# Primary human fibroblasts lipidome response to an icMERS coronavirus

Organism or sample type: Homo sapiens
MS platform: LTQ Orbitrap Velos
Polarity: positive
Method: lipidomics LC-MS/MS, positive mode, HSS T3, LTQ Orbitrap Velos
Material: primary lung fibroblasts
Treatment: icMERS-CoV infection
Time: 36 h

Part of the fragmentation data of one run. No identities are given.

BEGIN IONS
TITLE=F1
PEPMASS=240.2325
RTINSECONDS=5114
86.1075 226
100.1016 88
155.1136 131
179.9758 555
181.0546 890
181.9692 999
196.1800 94
199.0041 152
222.1708 195
223.1387 442
END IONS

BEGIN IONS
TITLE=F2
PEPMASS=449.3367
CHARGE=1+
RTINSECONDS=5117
99.0526 215
141.1517 362
142.1259 330
289.2444 224
290.2174 421
291.2594 553
308.2584 244
389.1699 424
391.3243 520
431.4583 999
END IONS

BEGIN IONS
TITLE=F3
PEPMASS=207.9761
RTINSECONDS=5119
92.0444 10
126.8607 9
148.1095 9
166.0874 29
190.1267 9
207.9762 999
END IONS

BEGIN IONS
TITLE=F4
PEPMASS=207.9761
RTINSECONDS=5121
59.0635 62
96.0345 95
123.0689 349
132.1402 54
148.0108 70
151.1082 123
163.0536 160
165.9932 263
180.1431 999
191.9698 89
END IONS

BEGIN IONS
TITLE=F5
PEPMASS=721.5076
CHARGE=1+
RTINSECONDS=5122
184.0959 999
637.8867 163
659.0195 180
661.6148 522
663.6075 422
665.5976 166
685.5217 178
703.1367 338
703.8295 500
704.5958 324
END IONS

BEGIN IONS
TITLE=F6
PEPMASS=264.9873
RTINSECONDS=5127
221.9929 86
222.9770 999
223.9783 678
224.9790 265
264.9870 675
END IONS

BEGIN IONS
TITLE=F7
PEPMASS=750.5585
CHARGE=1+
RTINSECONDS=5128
129.0660 41
184.0733 999
185.0771 257
186.0772 77
539.5844 50
626.5848 182
END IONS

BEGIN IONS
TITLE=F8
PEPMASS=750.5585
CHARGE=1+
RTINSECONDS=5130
184.0928 626
184.9854 274
364.3820 257
387.3755 284
390.2953 329
626.7555 999
690.6899 314
692.7303 232
731.9974 320
732.7690 601
END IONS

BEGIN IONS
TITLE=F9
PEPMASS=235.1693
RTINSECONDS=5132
118.0317 999
119.1205 40
193.0283 110
217.1953 161
218.1539 53
END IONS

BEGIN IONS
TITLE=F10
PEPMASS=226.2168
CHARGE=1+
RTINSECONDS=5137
72.0527 265
86.1056 509
142.1552 168
155.0692 180
166.0692 999
181.0956 337
184.1749 171
185.1028 174
208.0996 933
209.1344 134
END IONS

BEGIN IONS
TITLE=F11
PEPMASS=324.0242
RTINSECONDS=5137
222.9768 196
264.0031 424
264.9872 999
END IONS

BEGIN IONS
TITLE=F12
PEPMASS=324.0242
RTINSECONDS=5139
179.0723 113
180.0596 131
240.2976 131
251.2481 145
263.2202 305
264.0276 818
265.0190 999
288.0305 161
306.2825 932
307.3543 330
END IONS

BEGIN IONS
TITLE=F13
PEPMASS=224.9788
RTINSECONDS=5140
138.0004 27
162.0007 14
164.9223 8
166.9574 111
179.0270 41
183.1130 18
196.9664 14
197.0379 9
207.9746 8
224.9789 999
END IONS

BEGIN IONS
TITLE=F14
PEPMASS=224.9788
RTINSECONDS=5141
165.0550 263
166.1371 178
168.2137 80
178.9976 999
183.2195 278
183.9932 111
189.1272 181
197.0683 80
206.9825 981
207.9490 188
END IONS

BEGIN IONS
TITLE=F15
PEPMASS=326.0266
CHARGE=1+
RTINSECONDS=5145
223.9780 51
224.9789 338
266.0055 387
266.9894 999
END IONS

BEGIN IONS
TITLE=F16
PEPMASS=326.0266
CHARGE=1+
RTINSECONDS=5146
228.2118 59
264.2137 50
265.1659 62
265.9761 999
266.9537 354
268.1157 70
291.3470 45
307.2779 119
308.2668 426
309.1302 147
END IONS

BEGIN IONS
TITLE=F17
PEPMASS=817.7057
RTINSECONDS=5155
183.9940 999
185.0981 265
186.0937 96
758.6727 87
799.7847 418
800.5664 47
END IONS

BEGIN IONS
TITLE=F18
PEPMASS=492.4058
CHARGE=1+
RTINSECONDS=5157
270.2988 258
407.1890 244
432.3285 293
433.3591 371
434.3025 242
447.3741 999
448.4428 190
474.5729 921
475.3762 536
483.9451 273
END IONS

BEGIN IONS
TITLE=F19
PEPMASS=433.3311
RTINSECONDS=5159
85.0843 398
127.0751 729
141.0613 520
275.1201 864
289.0893 999
293.1236 341
320.8698 639
322.9584 630
415.3685 534
416.3098 444
END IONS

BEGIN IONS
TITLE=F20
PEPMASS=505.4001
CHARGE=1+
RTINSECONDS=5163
403.4293 97
405.3088 110
417.2963 134
445.2728 287
447.3376 187
451.2937 103
469.3431 137
487.4104 999
488.4421 235
497.2133 329
END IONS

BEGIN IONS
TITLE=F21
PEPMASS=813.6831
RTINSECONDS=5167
183.9722 999
689.7983 64
728.6289 63
753.6890 83
754.6943 125
755.6952 69
795.7349 262
796.7169 57
END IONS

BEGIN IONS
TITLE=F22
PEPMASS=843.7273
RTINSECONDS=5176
184.0285 999
758.7714 151
783.8605 104
784.8698 52
785.7570 46
825.9404 490
END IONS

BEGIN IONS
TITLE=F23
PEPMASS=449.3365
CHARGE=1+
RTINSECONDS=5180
141.1698 301
142.1579 411
289.2669 154
290.1664 471
291.1559 521
309.2918 198
388.7962 193
389.4296 325
391.2770 449
431.4405 999
END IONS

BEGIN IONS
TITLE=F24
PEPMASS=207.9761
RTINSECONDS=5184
108.9018 8
148.1129 9
166.0861 33
187.9386 8
190.1586 21
207.9762 999
END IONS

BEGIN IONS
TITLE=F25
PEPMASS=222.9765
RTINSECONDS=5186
83.0976 178
139.0187 186
149.0128 446
167.0986 164
176.9304 475
179.0626 190
180.7913 183
182.0035 728
204.0262 205
205.1387 999
END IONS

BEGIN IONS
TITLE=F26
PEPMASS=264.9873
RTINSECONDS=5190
221.9928 83
222.9768 999
223.9780 679
224.9789 261
264.9868 692
END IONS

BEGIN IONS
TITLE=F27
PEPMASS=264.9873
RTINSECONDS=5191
132.1511 599
133.1529 999
134.1405 93
149.0694 70
181.1626 100
205.1288 187
207.1437 69
218.2628 70
247.2484 773
248.2376 78
END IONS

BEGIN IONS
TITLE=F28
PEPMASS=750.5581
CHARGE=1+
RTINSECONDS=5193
115.8837 49
124.9988 50
146.9808 71
184.0734 999
185.0763 267
186.0766 140
210.7893 52
253.0599 52
506.3376 51
542.7879 52
END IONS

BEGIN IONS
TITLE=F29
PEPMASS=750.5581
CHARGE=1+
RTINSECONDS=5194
184.0992 349
186.1172 210
323.3422 181
364.3780 527
390.4106 657
392.4324 212
626.8129 999
665.4578 214
732.6798 484
733.8051 254
END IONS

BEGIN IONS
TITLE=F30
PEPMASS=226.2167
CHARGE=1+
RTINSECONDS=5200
86.1167 309
141.0759 92
166.1451 999
167.0992 211
180.1270 200
181.0501 265
184.0704 126
185.0820 179
208.1184 759
209.0169 233
END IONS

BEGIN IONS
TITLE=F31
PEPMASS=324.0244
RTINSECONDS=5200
222.9767 175
264.0030 437
264.9871 999
END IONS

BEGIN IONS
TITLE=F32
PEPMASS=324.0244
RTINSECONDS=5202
263.2519 114
263.9666 999
265.0002 713
266.0893 187
268.0798 97
278.2236 138
282.1480 265
305.3049 260
306.3151 759
307.3449 389
END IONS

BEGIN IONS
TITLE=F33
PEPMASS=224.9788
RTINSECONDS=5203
138.0004 32
162.0007 10
164.9228 10
166.9574 126
179.0271 38
183.1130 14
184.9681 8
196.9664 13
207.9748 6
224.9790 999
END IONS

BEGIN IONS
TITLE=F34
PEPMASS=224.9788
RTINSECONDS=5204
123.1051 87
137.0814 82
164.1851 92
165.1337 226
167.1736 154
179.0201 999
183.1807 88
184.0454 328
189.1669 129
207.2060 961
END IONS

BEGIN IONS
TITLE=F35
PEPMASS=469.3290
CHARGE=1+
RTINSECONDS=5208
329.2325 999
330.2848 148
409.1547 324
411.3104 119
423.3388 59
427.4707 116
433.4970 116
450.5195 59
451.4438 535
452.4003 592
END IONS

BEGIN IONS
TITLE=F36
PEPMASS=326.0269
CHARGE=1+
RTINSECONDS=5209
225.0634 54
238.2012 61
266.0266 999
267.1165 499
268.2848 57
284.1237 49
298.3256 49
307.3813 145
308.2699 300
309.2152 149
END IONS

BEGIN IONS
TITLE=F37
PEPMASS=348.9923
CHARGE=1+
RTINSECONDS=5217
177.1771 79
288.2178 117
289.3084 340
291.1628 100
303.6976 69
305.2712 157
307.2396 198
317.1602 97
326.0610 82
331.3148 999
END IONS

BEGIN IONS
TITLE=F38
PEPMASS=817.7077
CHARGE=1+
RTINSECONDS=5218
184.0048 999
184.9868 261
186.1143 43
758.8184 83
781.9764 48
799.8254 365
800.8563 121
END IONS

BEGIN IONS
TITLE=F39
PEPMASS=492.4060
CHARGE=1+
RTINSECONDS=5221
270.2663 579
407.4756 277
418.4188 249
432.3821 496
433.4253 511
434.2767 377
448.4566 364
456.4771 250
474.4718 946
475.4323 999
END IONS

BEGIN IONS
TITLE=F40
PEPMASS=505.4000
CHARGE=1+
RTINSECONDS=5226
392.3630 124
420.3649 156
421.3442 118
445.3486 370
447.3218 273
462.2978 170
463.2415 228
487.4252 999
488.5054 422
497.0999 405
END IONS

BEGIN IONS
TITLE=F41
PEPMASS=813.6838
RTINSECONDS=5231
183.9910 999
753.4751 97
754.7596 125
755.7195 46
756.6742 67
795.7747 370
END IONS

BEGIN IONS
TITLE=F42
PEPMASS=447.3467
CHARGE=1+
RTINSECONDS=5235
85.0444 247
99.0356 205
141.0556 847
148.9448 81
289.1591 999
307.2103 419
END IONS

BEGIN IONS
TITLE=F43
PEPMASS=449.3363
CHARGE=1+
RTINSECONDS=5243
141.0665 485
142.0440 360
288.9325 292
290.0847 438
291.1668 274
308.1913 192
389.2958 232
391.1710 340
431.4180 999
432.4878 283
END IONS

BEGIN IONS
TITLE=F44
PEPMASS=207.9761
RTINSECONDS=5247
144.1518 9
148.1111 10
155.8749 9
166.0869 22
190.1221 15
190.1585 22
207.9760 999
END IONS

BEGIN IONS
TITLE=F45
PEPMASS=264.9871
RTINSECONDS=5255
221.9929 86
222.9768 999
223.9781 678
224.9788 282
264.9867 723
END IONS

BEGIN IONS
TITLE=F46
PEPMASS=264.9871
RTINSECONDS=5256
133.1353 794
134.0688 168
137.0807 85
206.2281 87
207.2321 113
219.1803 83
223.1280 89
229.2666 240
247.2712 999
248.0743 82
END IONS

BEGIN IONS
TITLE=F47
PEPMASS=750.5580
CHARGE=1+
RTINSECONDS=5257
183.9712 550
283.3356 219
364.2074 395
390.3785 444
626.6992 845
627.5989 157
665.4512 163
714.5271 166
732.8050 999
733.7728 228
END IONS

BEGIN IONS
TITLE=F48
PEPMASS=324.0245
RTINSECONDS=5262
222.9769 200
264.0033 426
264.9873 999
END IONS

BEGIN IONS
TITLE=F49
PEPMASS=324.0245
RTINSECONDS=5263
179.0314 138
263.8903 999
264.9676 822
266.0127 173
281.9465 239
288.1997 130
296.2126 149
305.2395 188
306.3127 582
307.2571 243
END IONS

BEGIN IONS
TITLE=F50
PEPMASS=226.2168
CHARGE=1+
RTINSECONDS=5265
86.0445 423
100.0410 335
141.1484 275
167.1604 393
180.1616 301
181.0328 321
185.0198 348
203.1021 90
208.1110 999
209.0788 406
END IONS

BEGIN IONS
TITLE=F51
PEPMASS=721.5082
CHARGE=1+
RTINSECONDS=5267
184.0844 999
500.4903 203
630.3673 186
636.3348 328
661.4423 350
685.4446 341
687.1220 217
702.9419 520
703.7188 387
704.7153 332
END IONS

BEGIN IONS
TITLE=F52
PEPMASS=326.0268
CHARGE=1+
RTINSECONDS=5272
165.1706 54
181.9995 64
209.0802 48
266.0410 999
266.9735 421
268.1146 75
280.2061 52
284.1585 68
308.3437 299
309.3425 100
END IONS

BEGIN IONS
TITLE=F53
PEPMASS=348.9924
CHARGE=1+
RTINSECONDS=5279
104.9921 320
177.9230 328
213.8185 322
259.0982 301
288.9835 999
290.1337 308
END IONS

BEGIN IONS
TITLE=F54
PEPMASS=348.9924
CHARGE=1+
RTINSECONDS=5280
153.1547 106
195.0341 115
203.1781 100
225.1850 166
235.2564 97
289.0625 254
291.1544 144
313.2447 94
321.3555 87
331.2863 999
END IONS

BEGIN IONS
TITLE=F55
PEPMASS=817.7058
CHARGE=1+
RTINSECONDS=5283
184.0074 999
185.1003 202
186.1195 75
686.5649 50
758.6662 55
799.8795 309
800.7732 99
END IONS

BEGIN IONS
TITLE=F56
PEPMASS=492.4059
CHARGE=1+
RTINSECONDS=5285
333.1079 104
407.1133 108
418.4560 157
432.2190 187
434.3681 152
447.3097 647
456.3375 109
457.2707 174
474.5266 999
475.4232 426
END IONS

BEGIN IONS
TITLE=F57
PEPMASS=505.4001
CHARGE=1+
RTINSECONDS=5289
281.2325 79
419.9348 171
432.3958 80
445.3746 249
446.3504 99
447.3003 211
448.2018 99
487.5117 999
488.3864 203
497.1578 405
END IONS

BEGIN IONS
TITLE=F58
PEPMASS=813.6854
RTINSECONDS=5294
184.0233 999
628.7472 57
753.8426 72
754.7043 239
755.7210 52
794.9236 45
795.9429 391
796.8511 61
END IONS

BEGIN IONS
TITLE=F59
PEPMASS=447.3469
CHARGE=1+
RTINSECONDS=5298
85.0186 197
99.0198 145
141.0551 824
148.9543 61
289.1252 999
307.1678 340
429.3723 42
431.1453 40
END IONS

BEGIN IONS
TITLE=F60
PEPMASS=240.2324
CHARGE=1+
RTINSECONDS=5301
86.1082 145
180.0573 813
180.9695 999
181.9783 806
194.0725 135
198.1186 147
204.1210 91
212.0821 95
222.1912 313
223.1155 214
END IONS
